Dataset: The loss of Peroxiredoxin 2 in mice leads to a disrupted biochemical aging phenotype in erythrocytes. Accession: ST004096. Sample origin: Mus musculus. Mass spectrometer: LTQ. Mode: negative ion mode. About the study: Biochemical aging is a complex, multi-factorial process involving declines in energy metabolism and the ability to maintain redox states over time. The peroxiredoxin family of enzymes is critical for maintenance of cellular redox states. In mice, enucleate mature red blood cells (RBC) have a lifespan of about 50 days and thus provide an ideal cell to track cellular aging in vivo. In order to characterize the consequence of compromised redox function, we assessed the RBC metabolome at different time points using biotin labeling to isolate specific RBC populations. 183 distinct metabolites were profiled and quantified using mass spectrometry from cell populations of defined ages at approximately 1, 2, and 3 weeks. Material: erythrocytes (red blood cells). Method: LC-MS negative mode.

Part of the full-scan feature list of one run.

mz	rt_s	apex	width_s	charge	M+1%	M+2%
222.2	341	1.5e4	7	-	-	-
859.5	341	1.1e4	12	-	-	-
341.3	341	8.9e3	4	-	-	-
414.0	341	6.2e3	6	-	-	-
370.9	341	6.1e3	6	-	-	-
360.5	341	5.1e3	3	-	-	-
160.4	341	1.0e4	5	-	-	-
156.1	341	4.4e3	7	-	-	-
224.2	341	4.2e3	12	-	-	-
749.6	341	3.6e3	2	-	-	-
336.4	341	2.4e3	2	-	-	-
393.5	341	1.6e4	2	-	-	-
379.3	341	1.5e4	3	-	-	-
647.7	341	1.3e4	9	-	-	-
373.7	341	1.2e4	10	-	-	-
391.2	341	1.1e4	3	-	-	-
747.6	341	7.1e3	4	-	-	-
637.7	341	7.1e3	3	-	-	-
505.0	341	5.3e3	2	-	-	-
779.3	341	5.2e3	4	-	-	-
438.5	341	5.1e3	6	-	-	-
803.1	341	3.4e3	2	-	-	-
513.2	342	1.3e4	2	-	-	-
877.5	342	8.0e3	2	-	-	-
265.3	342	5.4e3	5	-	-	-
541.9	342	5.3e3	2	-	-	-
675.7	342	4.8e3	4	-	-	-
196.1	342	4.6e3	9	-	-	-
527.4	342	1.5e4	3	-	-	-
804.4	342	1.5e4	4	-	-	-
506.6	342	1.1e4	7	-	-	-
470.3	342	9.4e3	2	-	-	-
369.3	342	7.2e3	8	-	-	-
596.0	342	5.9e3	4	-	-	-
752.5	342	5.4e3	3	-	-	-
642.1	342	5.1e3	5	-	-	-
849.3	342	3.9e3	5	-	-	-
860.3	343	1.2e4	4	-	-	-
518.5	343	1.0e4	3	-	-	-
443.1	343	7.8e3	4	-	-	-
483.3	343	7.5e3	4	-	-	-
427.4	343	7.5e3	4	-	-	-
592.6	343	6.2e3	2	-	-	-
786.4	343	6.1e3	4	-	-	-
562.7	343	5.2e3	25	-	-	-
490.5	343	3.8e3	5	-	-	-
155.2	343	1.2e4	19	-	-	-
398.7	343	9.6e3	6	-	-	-
223.2	343	9.2e3	11	-	-	-
471.4	343	6.8e3	2	-	-	-
237.2	343	6.4e3	5	-	-	-
545.4	343	5.5e3	5	-	-	-
802.4	343	5.3e3	2	-	-	-
140.3	343	4.6e3	5	-	-	-
168.2	343	1.2e4	17	-	-	-
357.3	343	1.0e4	9	-	-	-
731.6	343	8.8e3	3	-	-	-
806.2	343	8.7e3	5	1	67	-
502.4	343	7.7e3	2	-	-	-
722.3	343	7.1e3	3	-	-	-
848.2	343	6.9e3	9	-	-	-
414.5	343	6.2e3	7	-	-	-
263.3	343	6.0e3	6	-	-	-
503.4	343	4.6e3	3	-	-	-
238.2	343	4.4e3	5	-	-	-
733.7	343	3.8e3	5	-	-	-
653.4	343	3.2e3	5	-	-	-
574.5	343	2.6e3	4	-	-	-
114.2	344	1.3e4	7	-	-	-
400.8	344	1.1e4	4	-	-	-
402.2	344	9.4e3	5	-	-	-
519.5	344	9.0e3	2	-	-	-
460.5	344	8.9e3	6	-	-	-
702.8	344	3.0e3	5	-	-	-
673.6	344	3.0e3	4	-	-	-
862.5	344	1.4e4	3	1	39	-
474.6	344	1.2e4	2	-	-	-
886.1	344	7.1e3	5	1	84	-
793.5	344	6.2e3	13	-	-	-
449.5	344	5.9e3	9	-	-	-
388.3	344	5.4e3	3	-	-	-
416.4	344	5.1e3	4	-	-	-
597.5	344	4.5e3	5	-	-	-
674.7	344	3.3e3	2	-	-	-
392.5	344	1.4e4	10	-	-	-
359.4	344	1.3e4	3	-	-	-
859.8	344	1.2e4	4	-	-	-
617.9	344	1.1e4	2	-	-	-
234.2	344	8.4e3	2	-	-	-
371.9	344	8.2e3	7	-	-	-
230.2	344	7.9e3	13	-	-	-
764.1	344	7.8e3	2	-	-	-
794.4	344	7.7e3	5	-	-	-
814.4	344	5.4e3	8	-	-	-
638.4	344	5.2e3	3	-	-	-
745.6	344	5.0e3	5	-	-	-
706.5	344	3.8e3	3	-	-	-
329.5	345	1.5e4	4	-	-	-
242.3	345	1.1e4	7	-	-	-
882.0	345	1.0e4	2	-	-	-
870.4	345	9.5e3	6	-	-	-
343.2	345	9.4e3	11	-	-	-
389.2	345	8.7e3	4	-	-	-
618.4	345	8.2e3	3	-	-	-
391.6	345	7.9e3	9	-	-	-
413.4	345	7.8e3	5	-	-	-
603.6	345	7.2e3	4	-	-	-
889.2	345	5.8e3	5	-	-	-
586.1	345	5.4e3	3	-	-	-
613.0	345	5.2e3	6	-	-	-
382.4	345	4.7e3	7	-	-	-
399.3	345	1.1e4	3	-	-	-
804.6	345	1.1e4	2	-	-	-
314.3	345	1.0e4	6	-	-	-
786.6	345	9.0e3	4	-	-	-
464.5	345	8.7e3	8	-	-	-
793.9	345	8.3e3	2	-	-	-
775.6	345	8.3e3	3	-	-	-
275.2	345	8.0e3	3	-	-	-
498.1	345	7.7e3	3	-	-	-
604.1	345	7.7e3	5	-	-	-
408.6	345	7.0e3	3	-	-	-
358.4	345	5.6e3	4	-	-	-
426.5	345	4.3e3	4	-	-	-
707.2	345	4.2e3	3	-	-	-
816.6	345	4.2e3	5	-	-	-
536.8	346	1.3e4	2	-	-	-
567.9	346	1.2e4	3	-	-	-
581.5	346	1.1e4	3	-	-	-
436.4	346	1.1e4	2	-	-	-
855.2	346	7.9e3	2	-	-	-
637.2	346	7.7e3	3	-	-	-
385.6	346	6.7e3	5	-	-	-
512.7	346	6.5e3	2	-	-	-
450.6	346	4.1e3	3	-	-	-
491.5	346	4.1e3	5	-	-	-
861.7	346	1.5e4	4	-	-	-
901.7	346	1.3e4	4	1	65	-
437.5	346	8.9e3	2	-	-	-
197.2	346	8.6e3	8	-	-	-
463.5	346	7.7e3	4	-	-	-
268.5	346	6.3e3	3	-	-	-
507.3	346	6.0e3	5	-	-	-
390.2	346	5.3e3	3	-	-	-
370.4	346	4.3e3	2	-	-	-
664.7	346	1.4e4	5	-	-	-
582.2	346	1.4e4	4	-	-	-
779.1	346	1.2e4	7	-	-	-
818.0	346	1.0e4	4	-	-	-
463.2	346	7.6e3	4	-	-	-
226.2	346	7.5e3	5	-	-	-
508.1	346	6.5e3	4	-	-	-
520.5	346	6.0e3	6	-	-	-
693.0	346	5.1e3	3	-	-	-
444.3	347	1.4e4	5	-	-	-
506.2	347	1.1e4	4	-	-	-
610.7	347	8.0e3	7	-	-	-
883.0	347	7.8e3	4	-	-	-
747.5	347	7.6e3	9	-	-	-
274.2	347	6.5e3	5	-	-	-
521.5	347	6.2e3	3	-	-	-
676.6	347	5.8e3	6	-	-	-
868.0	347	5.1e3	6	-	-	-
724.6	347	5.0e3	3	-	-	-
752.1	347	3.6e3	4	-	-	-
622.5	347	3.3e3	3	-	-	-
358.9	347	9.8e3	4	-	-	-
555.9	347	9.3e3	4	-	-	-
641.9	347	9.0e3	3	-	-	-
774.7	347	8.4e3	13	-	-	-
323.3	347	8.0e3	4	-	-	-
273.1	347	7.1e3	3	-	-	-
890.2	347	6.9e3	4	-	-	-
422.3	347	6.2e3	7	-	-	-
505.4	347	4.2e3	4	-	-	-
737.8	347	3.9e3	5	-	-	-
864.5	347	2.4e3	4	-	-	-
182.2	348	1.4e4	15	-	-	-
153.2	348	1.2e4	42	-	-	-
748.6	348	1.1e4	11	-	-	-
813.5	348	1.1e4	8	-	-	-
665.7	348	8.7e3	9	-	-	-
371.5	348	7.8e3	7	-	-	-
383.4	348	6.5e3	5	-	-	-
722.9	348	6.3e3	5	-	-	-
721.9	348	5.3e3	4	-	-	-
467.4	348	5.2e3	5	-	-	-
483.6	348	4.6e3	5	-	-	-
614.6	348	4.5e3	3	-	-	-
669.1	348	4.4e3	3	-	-	-
606.7	348	3.6e3	4	-	-	-
835.9	348	1.5e4	6	-	-	-
236.3	348	1.3e4	7	-	-	-
510.8	348	8.5e3	3	-	-	-
720.6	348	5.9e3	2	-	-	-
556.5	348	5.9e3	3	-	-	-
818.9	348	5.8e3	10	-	-	-
262.5	348	3.3e3	4	-	-	-
202.2	348	6.6e3	10	-	-	-
689.8	348	5.9e3	6	-	-	-
